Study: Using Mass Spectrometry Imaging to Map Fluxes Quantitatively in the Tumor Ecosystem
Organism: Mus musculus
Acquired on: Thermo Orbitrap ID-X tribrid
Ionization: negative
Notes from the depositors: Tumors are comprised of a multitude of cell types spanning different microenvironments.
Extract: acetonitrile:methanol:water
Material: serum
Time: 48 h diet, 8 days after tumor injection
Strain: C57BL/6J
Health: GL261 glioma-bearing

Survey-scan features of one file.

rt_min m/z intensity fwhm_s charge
8.90 162.894 2.7e3 20 -
8.93 784.850 2.7e3 104 -
8.97 737.788 3.9e3 61 -
8.97 173.009 2.7e3 42 -
9.04 748.778 6.2e3 128 -
9.04 79.958 2.8e3 35 -
9.08 174.953 2.5e4 44 -
9.08 434.834 4.4e3 158 -
9.08 255.226 4.2e3 53 -
9.08 305.878 4.1e3 13 -
9.08 557.835 2.9e3 59 -
9.12 612.760 1.6e4 13 1
9.12 616.761 5.5e3 15 -
9.12 217.894 2.9e3 18 -
9.15 392.878 7.9e4 160 1
9.15 549.850 1.7e4 151 -
9.15 305.876 6.6e3 20 1
9.15 256.905 5.8e3 80 -
9.15 452.844 4.8e3 73 -
9.15 561.823 3.8e3 84 -
9.19 655.868 6.4e3 61 -
9.19 638.814 6.0e3 61 -
9.19 176.936 5.3e3 149 -
9.19 256.902 5.1e3 35 -
9.19 327.843 4.8e3 9 -
9.19 567.886 4.8e3 46 -
9.19 667.841 3.2e3 46 -
9.19 550.351 3.0e3 162 -
9.23 637.832 9.7e3 82 -
9.23 461.867 7.0e3 155 -
9.23 334.834 4.1e3 26 -
9.23 470.855 3.0e3 59 -
9.23 557.837 2.7e3 53 -
9.27 350.912 6.7e3 22 -
9.27 394.838 4.4e3 64 -
9.30 326.846 2.0e4 33 2
9.30 156.944 1.7e4 13 -
9.30 327.346 6.2e3 64 2
9.30 326.347 4.1e3 31 -
9.30 176.937 3.6e3 57 -
